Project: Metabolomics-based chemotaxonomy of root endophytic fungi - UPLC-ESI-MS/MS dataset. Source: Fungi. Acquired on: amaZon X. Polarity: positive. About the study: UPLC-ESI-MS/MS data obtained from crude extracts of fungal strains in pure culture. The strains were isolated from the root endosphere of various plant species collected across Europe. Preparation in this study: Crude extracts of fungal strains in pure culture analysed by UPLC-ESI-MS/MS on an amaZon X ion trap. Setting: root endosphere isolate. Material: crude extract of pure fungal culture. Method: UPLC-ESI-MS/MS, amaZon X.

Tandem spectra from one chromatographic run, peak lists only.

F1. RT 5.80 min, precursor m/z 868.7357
378.279:56 396.337:61 414.285:98 722.404:363 723.411:146 724.427:139 850.507:999 851.478:459 852.480:103 866.452:159

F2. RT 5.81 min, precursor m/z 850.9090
378.217:67 396.271:163 704.424:999 705.428:515 706.482:142 830.609:53 833.791:44 839.992:45

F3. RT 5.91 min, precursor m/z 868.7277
394.249:50 396.290:74 398.315:225 399.393:45 412.281:67 414.271:49 560.417:41 704.391:46 706.444:510 707.414:138 720.432:53 721.416:43 722.473:432 723.404:231 850.524:999 851.493:543 852.496:81 866.454:332

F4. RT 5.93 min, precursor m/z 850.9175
364.210:164 365.246:60 366.243:50 378.248:75 379.351:80 380.336:94 395.340:47 396.362:216 397.364:60 398.332:154 560.320:49 704.399:999 705.416:397 706.418:968 785.219:47 834.390:94 835.455:52 848.479:75

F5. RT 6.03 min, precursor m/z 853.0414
380.348:50 398.310:220 399.362:104 706.434:999 707.378:560 707.565:78 708.443:98

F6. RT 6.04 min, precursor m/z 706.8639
380.267:63 398.321:542 399.348:233 560.323:999 561.369:373 562.313:53

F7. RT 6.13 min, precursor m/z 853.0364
398.334:212 399.338:62 706.469:999 707.395:432 708.426:92

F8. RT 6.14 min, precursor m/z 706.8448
380.311:92 398.319:451 399.321:158 560.362:999 561.359:350 562.384:63

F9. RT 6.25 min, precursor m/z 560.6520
367.358:79 380.282:294 381.266:76 398.341:999 399.318:240 402.491:68 470.036:80 487.116:71 499.173:61 514.104:88 525.224:71 527.010:75 527.916:75 529.158:70 541.058:102 542.210:224 543.124:167 544.182:115

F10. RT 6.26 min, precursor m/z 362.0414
274.240:60 296.315:152 297.295:55 308.285:141 326.278:454 327.297:112 342.313:61 344.298:999 345.270:212

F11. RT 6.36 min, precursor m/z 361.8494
212.223:131 230.177:77 272.331:72 294.249:206 296.232:171 306.300:299 307.304:200 308.264:243 312.281:290 324.247:578 325.250:93 326.274:368 330.313:251 331.315:94 342.287:999 343.221:220 344.251:822 345.241:129

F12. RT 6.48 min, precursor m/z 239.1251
123.086:44 135.097:64 137.127:162 159.033:52 161.100:81 162.116:43 163.035:90 177.110:42 179.114:62 189.178:96 191.159:118 195.066:208 197.045:999 201.070:117 207.045:141 209.103:49 219.091:350 221.133:119
